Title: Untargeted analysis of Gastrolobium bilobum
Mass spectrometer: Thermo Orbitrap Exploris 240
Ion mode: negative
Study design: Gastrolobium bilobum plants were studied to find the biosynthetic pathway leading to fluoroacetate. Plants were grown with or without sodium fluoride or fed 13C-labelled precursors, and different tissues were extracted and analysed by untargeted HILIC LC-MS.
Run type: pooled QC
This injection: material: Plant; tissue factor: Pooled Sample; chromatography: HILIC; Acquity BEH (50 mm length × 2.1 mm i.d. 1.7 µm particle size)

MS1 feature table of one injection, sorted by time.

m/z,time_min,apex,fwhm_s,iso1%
269.9253,1.30,5.7e4,2,-
515.1384,1.30,5.6e4,2,-
205.9078,1.30,5.1e4,2,-
293.1761,1.30,4.4e4,3,-
297.1531,1.30,3.5e4,6,-
267.0351,1.30,3.3e5,2,-
303.0596,1.30,1.7e5,2,-
283.0087,1.30,1.4e5,2,-
248.9569,1.30,7.5e4,2,-
335.0222,1.30,7.0e4,1,-
246.1329,1.30,6.8e4,1,-
108.0204,1.30,6.5e4,2,-
401.1452,1.30,5.8e4,2,-
231.9387,1.30,4.9e4,3,-
245.0528,1.31,4.2e5,2,10
99.9258,1.31,1.8e5,17,-
211.0823,1.31,1.8e5,4,-
152.0234,1.31,1.4e5,2,-
215.9367,1.31,1.3e5,3,-
403.1738,1.31,6.7e4,1,-
185.9473,1.31,4.0e4,2,-
114.0308,1.31,4.5e5,1,-
279.9541,1.31,6.6e4,1,-
309.0701,1.31,6.2e4,1,-
245.9842,1.31,3.8e4,4,-
101.9337,1.32,3.9e5,25,-
479.1196,1.32,1.6e5,2,31
142.9290,1.32,1.6e5,22,-
147.9270,1.32,5.2e4,3,-
343.9705,1.32,3.5e4,2,-
287.0673,1.32,3.5e4,4,-
185.9261,1.32,2.5e5,3,-
405.0501,1.32,1.8e5,3,-
463.0883,1.32,1.4e5,5,-
146.9218,1.32,1.1e5,6,-
133.0142,1.32,7.2e4,4,-
114.9341,1.32,5.2e4,3,-
93.0079,1.33,3.6e5,8,-
140.0101,1.33,2.4e5,2,-
165.0768,1.33,1.5e5,5,-
115.9207,1.33,1.5e5,13,-
495.1067,1.33,1.2e5,2,-
297.9649,1.33,1.0e5,3,-
171.9317,1.33,5.7e4,3,-
130.9365,1.33,5.5e4,3,-
127.9420,1.33,4.1e4,1,-
261.0477,1.33,3.9e4,3,-
120.0315,1.33,3.3e4,2,-
119.9076,1.33,3.3e4,2,-
129.9364,1.33,4.8e5,2,-
158.0339,1.33,4.3e5,2,-
337.0627,1.33,4.3e5,2,-
145.9236,1.33,4.1e5,19,14
97.0043,1.33,2.5e5,2,-
98.9392,1.33,2.1e5,17,-
240.9981,1.33,1.9e5,3,-
441.1981,1.33,1.5e5,2,28
473.1248,1.33,1.4e5,2,-
256.9619,1.33,1.0e5,2,-
174.9262,1.33,8.5e4,3,-
511.0801,1.33,8.4e4,2,-
353.0366,1.33,3.4e5,2,-
271.0297,1.33,1.8e5,3,-
171.0664,1.33,1.2e5,3,-
190.9285,1.33,1.2e5,18,-
227.0601,1.33,1.1e5,2,-
101.9414,1.33,7.1e4,6,-
321.0264,1.33,5.7e4,2,-
147.9469,1.33,5.5e4,2,-
517.0885,1.33,4.4e4,2,-
533.0625,1.33,4.3e4,2,-
573.2052,1.33,3.7e4,2,-
351.0575,1.34,1.7e5,3,-
102.9320,1.34,1.2e5,9,-
421.0239,1.34,1.1e5,3,-
467.1504,1.34,7.2e4,1,-
324.0725,1.34,5.5e4,2,-
274.9725,1.34,4.9e4,3,-
85.9465,1.34,4.7e4,3,-
248.0800,1.34,2.6e5,2,35
492.1721,1.34,1.8e5,1,-
465.1537,1.34,1.7e5,2,-
257.9883,1.34,5.8e4,3,-
497.1671,1.35,1.1e5,2,-
282.9829,1.35,6.4e4,2,-
230.9692,1.35,6.3e4,3,-
362.1319,1.35,4.3e4,1,-
117.9287,1.35,9.9e4,15,-
201.0535,1.35,8.7e4,2,-
308.9855,1.35,7.6e4,2,-
430.1802,1.35,6.0e4,3,-
182.9836,1.35,6.0e4,7,-
279.0697,1.35,5.2e4,4,-
306.0162,1.36,1.2e5,5,30
322.0780,1.36,5.6e4,3,-
241.0723,1.36,5.6e4,5,-
422.1306,1.36,5.2e4,4,-
228.0725,1.36,5.1e4,2,-
371.0989,1.36,4.4e4,3,-
229.9010,1.36,3.8e4,2,-
